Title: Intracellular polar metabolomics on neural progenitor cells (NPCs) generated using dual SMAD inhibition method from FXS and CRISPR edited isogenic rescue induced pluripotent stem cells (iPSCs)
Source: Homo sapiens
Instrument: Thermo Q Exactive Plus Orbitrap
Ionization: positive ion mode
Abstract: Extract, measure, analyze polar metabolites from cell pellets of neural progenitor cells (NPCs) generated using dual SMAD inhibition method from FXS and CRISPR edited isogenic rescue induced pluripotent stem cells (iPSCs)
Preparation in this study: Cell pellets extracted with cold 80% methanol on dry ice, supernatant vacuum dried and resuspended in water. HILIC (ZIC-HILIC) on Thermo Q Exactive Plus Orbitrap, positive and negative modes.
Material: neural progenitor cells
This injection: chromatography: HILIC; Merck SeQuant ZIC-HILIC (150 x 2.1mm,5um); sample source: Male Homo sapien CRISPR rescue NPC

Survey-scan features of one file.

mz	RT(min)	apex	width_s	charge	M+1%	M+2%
166.064	13.37	4.8e4	19	-	-	-
168.113	13.37	4.6e4	12	-	-	-
109.101	13.37	4.6e4	54	-	-	-
124.044	13.37	3.8e4	38	-	-	-
178.035	13.37	3.8e4	20	-	-	-
280.186	13.37	3.1e4	19	-	-	-
766.852	13.40	6.2e4	17	-	-	-
309.094	13.40	5.3e4	71	-	-	-
127.050	13.40	4.7e4	67	-	-	-
118.082	13.42	8.0e4	72	-	-	-
81.070	13.42	4.7e4	26	-	-	-
180.138	13.42	4.6e4	38	-	-	-
120.066	13.45	5.6e4	52	-	-	-
178.072	13.45	4.4e4	7	-	-	-
105.066	13.45	4.1e4	14	-	-	-
618.198	13.47	2.4e5	13	-	-	-
617.696	13.47	1.0e5	17	-	-	-
744.769	13.47	1.0e5	13	-	-	-
993.502	13.47	7.5e4	36	-	-	-
248.113	13.47	5.2e4	99	-	-	-
394.884	13.47	4.8e4	26	-	-	-
174.076	13.47	4.1e4	12	-	-	-
154.097	13.47	4.1e4	16	-	-	-
117.066	13.47	3.7e4	36	-	-	-
176.118	13.49	8.3e4	96	-	-	-
766.774	13.49	6.0e4	19	-	-	-
212.105	13.49	5.3e4	13	-	-	-
158.117	13.49	5.0e4	29	-	-	-
150.091	13.49	4.6e4	72	-	-	-
136.067	13.49	4.4e4	35	-	-	-
141.121	13.49	3.9e4	26	-	-	-
365.206	13.49	3.4e4	17	-	-	-
828.922	13.52	9.2e4	14	-	-	-
621.067	13.52	7.8e4	22	-	-	-
165.113	13.52	5.1e4	116	-	-	-
96.064	13.52	4.6e4	9	-	-	-
215.157	13.52	4.0e4	32	-	-	-
216.087	13.52	3.8e4	12	-	-	-
193.122	13.52	3.7e4	35	-	-	-
567.969	13.54	3.6e4	29	-	-	-
160.116	13.54	3.6e4	22	-	-	-
618.323	13.57	1.7e5	12	-	-	-
621.568	13.59	1.7e5	19	-	-	-
192.138	13.59	4.2e4	55	-	-	-
252.163	13.61	1.3e5	29	-	-	-
711.933	13.61	8.8e4	22	-	-	-
163.075	13.61	3.5e4	12	-	-	-
222.112	13.64	5.0e4	25	-	-	-
184.097	13.64	3.9e4	30	-	-	-
819.045	13.66	4.6e4	13	-	-	-
123.051	13.69	5.6e4	20	-	-	-
223.154	13.69	3.3e4	10	-	-	-
766.853	13.71	1.4e5	10	-	-	-
234.185	13.71	5.1e4	22	-	-	-
156.149	13.71	4.6e4	19	-	-	-
157.028	13.71	3.6e4	12	-	-	-
147.084	13.71	2.8e4	9	-	-	-
621.819	13.74	9.2e4	12	-	-	-
744.860	13.74	8.8e4	25	-	-	-
141.121	13.74	4.8e4	13	-	-	-
132.089	13.74	4.5e4	74	-	-	-
128.090	13.74	3.6e4	13	-	-	-
122.096	13.76	3.9e4	10	-	-	-
168.113	13.78	5.0e4	41	-	-	-
128.143	13.78	5.0e4	43	-	-	-
166.064	13.78	4.5e4	26	-	-	-
152.082	13.78	4.4e4	39	-	-	-
744.768	13.81	7.7e4	14	-	-	-
210.112	13.81	5.6e4	103	-	-	-
148.087	13.81	4.4e4	17	-	-	-
106.100	13.81	2.9e4	13	-	-	-
618.073	13.83	2.4e5	80	-	-	-
170.117	13.83	4.4e4	9	-	-	-
172.112	13.83	4.1e4	9	-	-	-
712.077	13.86	1.1e5	23	-	-	-
192.113	13.86	7.0e4	42	-	-	-
154.097	13.86	4.4e4	97	-	-	-
300.891	13.88	6.0e4	174	-	-	-
164.070	13.88	4.4e4	45	-	-	-
81.070	13.88	3.6e4	12	-	-	-
74.099	13.90	6.4e4	49	-	-	-
198.079	13.90	6.1e4	7	-	-	-
193.122	13.90	3.8e4	10	-	-	-
163.075	13.90	3.2e4	17	-	-	-
91.055	13.93	1.0e5	45	-	-	-
212.103	13.93	6.0e4	25	-	-	-
828.922	13.93	5.5e4	14	-	-	-
123.059	13.93	4.9e4	12	-	-	-
358.233	13.93	4.4e4	10	-	-	-
133.079	13.95	4.2e4	33	-	-	-
196.107	13.95	3.5e4	10	-	-	-
100.040	13.95	3.2e4	10	-	-	-
744.678	13.98	8.4e4	42	-	-	-
97.029	13.98	5.0e4	107	-	-	-
145.049	13.98	4.8e4	13	-	-	-
191.081	13.98	4.6e4	35	-	-	-
122.086	13.98	4.1e4	13	-	-	-
621.067	14.00	7.1e4	12	-	-	-
830.504	14.00	5.9e4	7	-	-	-
178.035	14.00	3.5e4	33	-	-	-
96.064	14.03	5.4e4	104	-	-	-
147.068	14.03	4.5e4	32	-	-	-
279.101	14.03	3.8e4	41	-	-	-
819.145	14.05	6.4e4	9	-	-	-
766.697	14.05	5.0e4	7	-	-	-
123.060	14.05	4.5e4	16	-	-	-
75.058	14.05	4.1e4	77	-	-	-
766.544	14.07	5.8e4	12	-	-	-
156.991	14.07	5.2e4	156	-	-	-
106.100	14.07	4.5e4	25	-	-	-
88.079	14.07	4.5e4	9	-	-	-
324.216	14.07	4.5e4	72	-	-	-
128.107	14.07	4.4e4	45	-	-	-
124.044	14.07	4.1e4	7	-	-	-
117.066	14.07	4.1e4	13	-	-	-
73.077	14.07	3.9e4	20	-	-	-
766.621	14.10	5.7e4	12	-	-	-
141.121	14.10	3.8e4	28	-	-	-
178.086	14.10	3.7e4	12	-	-	-
280.162	14.10	3.6e4	12	-	-	-
823.928	14.12	7.1e4	30	-	-	-
122.086	14.12	4.3e4	9	-	-	-
136.067	14.12	4.1e4	23	-	-	-
192.102	14.12	3.9e4	14	-	-	-
198.112	14.12	3.8e4	32	-	-	-
128.090	14.12	3.7e4	19	-	-	-
705.938	14.15	1.9e5	43	-	-	-
268.118	14.15	5.5e4	43	-	-	-
123.059	14.15	4.4e4	35	-	-	-
210.133	14.15	3.3e4	12	-	-	-
710.792	14.17	8.3e4	52	-	-	-
714.808	14.17	7.2e4	14	-	-	-
101.116	14.17	5.6e4	58	-	-	-
120.091	14.17	5.4e4	172	-	-	-
212.104	14.17	4.9e4	55	-	-	-
200.058	14.17	4.9e4	22	-	-	-
272.185	14.17	4.6e4	16	-	-	-
180.138	14.17	4.2e4	10	-	-	-
158.117	14.17	4.1e4	43	-	-	-
180.044	14.17	3.3e4	14	-	-	-
209.092	14.19	5.2e4	35	-	-	-
177.095	14.19	4.5e4	32	-	-	-
394.884	14.22	4.9e4	85	-	-	-
313.175	14.24	4.3e4	30	-	-	-
112.040	14.24	3.8e4	7	-	-	-
706.511	14.27	9.6e4	28	-	-	-
823.426	14.27	6.5e4	38	-	-	-
711.862	14.27	6.5e4	25	-	-	-
105.045	14.27	4.8e4	59	-	-	-
117.066	14.27	4.3e4	12	-	-	-
156.149	14.27	3.8e4	19	-	-	-
198.080	14.29	6.0e4	9	-	-	-
168.102	14.29	4.6e4	71	-	-	-
358.233	14.29	3.4e4	17	-	-	-
335.945	14.29	3.3e4	22	-	-	-
212.104	14.32	6.1e4	93	-	-	-
706.654	14.32	6.1e4	19	-	-	-
88.079	14.32	5.2e4	16	-	-	-
75.094	14.32	4.8e4	103	-	-	-
179.081	14.32	4.8e4	59	-	-	-
87.056	14.32	4.8e4	51	-	-	-
383.217	14.32	4.8e4	13	-	-	-
166.064	14.32	4.7e4	39	-	-	-
152.082	14.32	4.3e4	10	-	-	-
149.096	14.32	3.6e4	12	-	-	-
174.076	14.32	3.6e4	10	-	-	-
365.206	14.32	3.4e4	9	-	-	-
216.087	14.32	3.1e4	17	-	-	-
123.060	14.34	5.9e4	30	-	-	-
268.118	14.34	5.6e4	35	-	-	-
828.923	14.36	1.0e5	13	-	-	-
91.055	14.36	9.6e4	41	-	-	-
829.090	14.36	3.5e4	10	-	-	-
712.221	14.39	7.7e4	16	-	-	-
118.082	14.39	7.6e4	70	-	-	-
744.860	14.39	5.5e4	16	-	-	-
122.096	14.39	4.6e4	41	-	-	-
100.040	14.39	4.5e4	38	-	-	-
184.097	14.39	4.4e4	33	-	-	-
172.169	14.39	4.2e4	30	-	-	-
128.143	14.41	5.4e4	29	-	-	-
744.769	14.44	7.5e4	30	-	-	-
150.027	14.44	3.0e4	10	-	-	-
250.051	14.46	8.2e4	110	-	-	-
133.079	14.46	5.1e4	41	-	-	-
168.113	14.46	5.1e4	29	-	-	-
621.945	14.46	3.2e4	7	-	-	-
376.873	14.46	3.1e4	17	-	-	-
118.083	14.48	5.6e4	19	-	-	-
192.138	14.48	5.0e4	84	-	-	-
74.095	14.48	5.0e4	16	-	-	-
127.050	14.48	4.9e4	30	-	-	-
121.076	14.48	4.4e4	26	-	-	-
172.112	14.48	3.9e4	16	-	-	-
155.990	14.48	3.7e4	16	-	-	-
198.112	14.48	3.6e4	16	-	-	-
201.972	14.48	3.3e4	13	-	-	-
823.594	14.51	8.1e4	46	-	-	-
206.025	14.51	5.0e4	7	-	-	-
269.211	14.51	4.5e4	110	-	-	-
